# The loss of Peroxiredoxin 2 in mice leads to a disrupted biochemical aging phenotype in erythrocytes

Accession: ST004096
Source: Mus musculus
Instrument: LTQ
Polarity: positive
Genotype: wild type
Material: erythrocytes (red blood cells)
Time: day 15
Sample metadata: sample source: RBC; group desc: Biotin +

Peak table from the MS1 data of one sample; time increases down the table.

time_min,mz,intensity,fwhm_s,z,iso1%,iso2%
5.77,580.3,1.2e4,3,-,-,-
5.77,465.8,1.2e4,2,-,-,-
5.77,902.9,1.1e4,3,-,-,-
5.77,917.5,9.9e3,4,-,-,-
5.77,931.5,9.9e3,3,-,-,-
5.77,910.7,9.6e3,4,-,-,-
5.78,678.4,6.2e4,2,1,53,-
5.78,482.2,5.9e4,5,-,-,-
5.78,204.2,4.1e4,20,-,-,-
5.78,805.4,2.9e4,11,-,-,-
5.78,797.3,2.5e4,4,-,-,-
5.78,528.3,2.2e4,4,-,-,-
5.78,685.8,1.9e4,3,-,-,-
5.78,861.2,1.8e4,3,-,-,-
5.78,844.3,1.7e4,5,-,-,-
5.78,732.5,1.7e4,3,-,-,-
5.78,423.3,1.6e4,6,-,-,-
5.78,310.3,1.5e4,6,-,-,-
5.78,908.4,1.3e4,4,-,-,-
5.78,637.6,1.1e4,6,-,-,-
5.78,570.2,1.1e4,4,-,-,-
5.78,857.4,1.0e4,3,-,-,-
5.78,904.8,9.0e3,3,-,-,-
5.78,105.0,8.8e3,6,-,-,-
5.78,144.2,7.5e3,4,-,-,-
5.79,439.3,6.9e4,1,-,-,-
5.79,836.4,5.3e4,4,1,70,-
5.79,662.9,5.0e4,11,-,-,-
5.79,740.4,4.0e4,6,1,58,-
5.79,386.1,3.6e4,4,-,-,-
5.79,343.4,3.3e4,4,-,-,-
5.79,824.3,3.3e4,2,-,-,-
5.79,585.3,2.9e4,3,-,-,-
5.79,481.5,2.2e4,5,-,-,-
5.79,876.2,2.0e4,10,-,-,-
5.79,172.3,1.9e4,6,-,-,-
5.79,178.2,1.9e4,2,-,-,-
5.79,157.2,1.8e4,12,-,-,-
5.79,366.2,1.8e4,4,-,-,-
5.79,954.4,1.5e4,4,-,-,-
5.79,444.2,1.4e4,6,-,-,-
5.79,636.3,1.3e4,10,-,-,-
5.79,568.3,1.2e4,5,-,-,-
5.79,276.2,1.1e4,12,-,-,-
5.79,448.2,1.1e4,2,-,-,-
5.79,649.5,1.1e4,3,-,-,-
5.79,233.2,9.5e3,7,-,-,-
5.79,116.2,9.0e3,10,-,-,-
5.79,582.4,8.7e3,5,-,-,-
5.79,265.1,8.3e3,3,-,-,-
5.79,344.1,7.1e4,3,-,-,-
5.79,161.0,5.7e4,43,-,-,-
5.79,467.2,4.8e4,2,1,43,-
5.79,824.9,4.6e4,2,-,-,-
5.79,412.1,3.9e4,2,-,-,-
5.79,377.3,3.3e4,7,1,33,-
5.79,754.4,3.2e4,5,-,-,-
5.79,432.2,3.0e4,2,-,-,-
5.79,858.5,2.4e4,4,1,66,-
5.79,268.2,2.3e4,12,-,-,-
5.79,608.6,2.2e4,3,-,-,-
5.79,680.1,1.7e4,7,-,-,-
5.79,464.2,1.4e4,3,-,-,-
5.79,425.3,1.2e4,4,-,-,-
5.79,237.2,1.1e4,8,-,-,-
5.79,259.2,1.1e4,16,-,-,-
5.79,220.2,1.1e4,21,-,-,-
5.79,535.4,7.5e3,5,-,-,-
5.80,585.1,3.6e4,3,1,51,-
5.80,841.6,2.8e4,2,-,-,-
5.80,587.2,1.6e4,3,-,-,-
5.80,218.2,1.6e4,16,-,-,-
5.80,696.4,1.4e4,2,-,-,-
5.80,258.1,1.2e4,19,-,-,-
5.80,881.3,1.1e4,2,-,-,-
5.80,520.2,9.3e3,3,-,-,-
5.80,143.2,8.8e3,6,-,-,-
5.80,473.3,7.7e3,6,-,-,-
5.81,203.1,4.4e4,21,-,-,-
5.81,870.9,2.8e4,2,-,-,-
5.81,436.0,2.8e4,3,-,-,-
5.81,955.2,2.2e4,4,-,-,-
5.81,164.2,2.1e4,7,-,-,-
5.81,533.3,1.7e4,3,-,-,-
5.81,542.4,1.6e4,6,-,-,-
5.81,260.2,1.2e4,15,-,-,-
5.81,540.0,1.2e4,3,-,-,-
5.81,872.5,1.1e4,4,-,-,-
5.81,637.3,9.7e3,2,-,-,-
5.81,252.2,8.3e3,10,-,-,-
5.81,362.2,3.6e4,4,-,-,-
5.81,853.7,3.5e4,5,-,-,-
5.81,874.4,1.7e4,6,-,-,-
5.81,148.3,1.7e4,13,-,-,-
5.81,225.2,1.4e4,12,-,-,-
5.81,802.0,1.3e4,3,-,-,-
5.81,673.2,1.1e4,2,-,-,-
5.81,462.2,1.1e4,6,-,-,-
5.81,605.6,1.1e4,4,-,-,-
5.82,734.0,4.4e4,2,-,-,-
